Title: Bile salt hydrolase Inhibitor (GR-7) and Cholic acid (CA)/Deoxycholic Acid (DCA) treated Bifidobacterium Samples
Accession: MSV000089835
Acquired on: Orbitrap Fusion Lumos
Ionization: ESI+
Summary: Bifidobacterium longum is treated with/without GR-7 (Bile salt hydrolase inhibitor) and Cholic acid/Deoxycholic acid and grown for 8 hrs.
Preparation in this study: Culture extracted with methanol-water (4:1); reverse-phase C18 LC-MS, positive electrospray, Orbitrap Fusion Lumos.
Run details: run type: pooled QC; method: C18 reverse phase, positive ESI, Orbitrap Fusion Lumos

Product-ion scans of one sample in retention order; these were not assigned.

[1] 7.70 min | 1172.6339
mass = { 1172.6350, 827.4307, 928.5301, 583.3246, 455.2660, 800.4711, 120.0809, 1073.5645, 342.1821, 926.5012, 217.1337, 245.1291, 427.2721, 472.2928, 555.3296, 829.4581, 730.3867, 801.4616, 560.3199, 486.2732, 219.1500, 195.1132, 325.7039, 673.4106, 687.3860, 690.2934, 358.2128, 891.2938 };
I = { 1000, 425, 280, 137, 106, 102, 87, 79, 79, 62, 60, 59, 46, 45, 30, 28, 28, 24, 23, 23, 23, 22, 21, 20, 19, 18, 18, 18 };

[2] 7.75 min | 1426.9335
mass = { 1426.9275, 961.9923, 1425.1293, 1424.0328, 1402.7650, 1377.9033, 1389.8384, 892.6168, 1236.6252, 1228.5911, 1415.9359, 699.0477, 1321.0613, 294.0468, 166.0975, 1423.5470, 282.8927, 301.7067, 225.9023, 129.1025, 157.9856 };
I = { 1000, 524, 518, 491, 465, 446, 388, 384, 377, 369, 354, 348, 317, 304, 298, 294, 263, 259, 251, 218, 216 };

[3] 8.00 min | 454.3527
mass = { 454.3529, 101.9328, 381.9120, 307.8434, 409.4739, 190.1024, 210.1030 };
I = { 1000, 120, 118, 110, 108, 104, 102 };

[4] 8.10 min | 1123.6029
mass = { 652.3701, 539.2861, 295.1651, 583.3237, 392.2175, 511.2924, 344.1817, 314.1871, 472.2415, 780.4261, 455.2646, 120.0808, 217.1331, 340.3409, 454.2294, 183.1480, 537.3221, 216.9062 };
I = { 1000, 926, 672, 539, 364, 316, 211, 187, 183, 144, 127, 125, 104, 100, 83, 83, 76, 72 };

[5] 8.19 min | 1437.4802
mass = { 1434.6191, 1434.8571, 1431.4784, 964.0298, 207.8036, 1431.8639, 1364.9652, 480.3219, 605.8234, 157.8215, 131.1658, 142.8801 };
I = { 1000, 986, 976, 973, 938, 890, 866, 845, 809, 688, 687, 552 };

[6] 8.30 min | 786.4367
mass = { 786.4387, 658.3795, 741.4157, 515.3215, 769.4130, 561.3268, 462.2594, 763.1266, 195.2446, 185.9597, 95.0371 };
I = { 1000, 138, 88, 67, 37, 20, 15, 14, 12, 11, 7 };

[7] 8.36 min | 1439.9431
mass = { 1432.9385, 1418.4587, 129.1021, 1434.5566, 1419.9305, 1433.2587, 1437.1152, 880.4402, 1221.5453, 782.5544, 1433.9550, 977.3703, 231.0977, 1209.3755, 566.4573, 167.0805, 136.0754 };
I = { 1000, 860, 807, 749, 680, 660, 629, 627, 612, 610, 606, 543, 524, 520, 513, 488, 372 };

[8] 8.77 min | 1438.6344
mass = { 1435.8838, 1427.3911, 1434.0004, 1436.2513, 1428.7874, 1140.6970, 1427.1757, 437.8057, 966.2184, 648.7969, 356.1142, 226.8550, 182.9286 };
I = { 1000, 862, 855, 847, 737, 696, 676, 640, 599, 575, 571, 476, 448 };

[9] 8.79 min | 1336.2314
mass = { 1333.0962, 129.1023, 1330.5345, 1298.2876, 1321.0535, 1331.2379, 1333.4799, 1076.0026, 489.4970, 1332.4515, 1332.8721, 992.8902, 193.9859, 241.0826, 877.9656, 229.2608, 120.0805, 293.9357, 197.1960, 201.7678, 171.1532, 144.0423 };
I = { 1000, 941, 922, 853, 824, 785, 718, 676, 654, 642, 588, 569, 543, 538, 537, 536, 510, 510, 509, 469, 424, 401 };

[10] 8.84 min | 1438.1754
mass = { 1436.3345, 1411.7692, 1434.0051, 951.6060, 886.2247, 935.1165, 164.7949, 746.5182, 251.7150, 248.1057, 205.0658, 223.0006, 126.8836 };
I = { 1000, 587, 562, 411, 391, 363, 336, 331, 294, 289, 286, 264, 238 };

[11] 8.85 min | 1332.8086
mass = { 1332.7996, 1314.5865, 1324.7444, 1160.1302, 1311.9640, 1171.5205, 1329.9465, 369.7282, 243.0883, 1311.7589, 382.7952, 578.9468, 231.0990, 321.8987, 136.0758, 129.1020, 127.9148, 120.1536 };
I = { 1000, 722, 557, 523, 508, 503, 492, 384, 382, 381, 380, 369, 360, 359, 285, 262, 243, 234 };

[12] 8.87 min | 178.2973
mass = { 76.9874, 164.8194, 101.1140, 77.1113, 55.9701, 69.0171 };
I = { 1000, 958, 932, 927, 780, 770 };
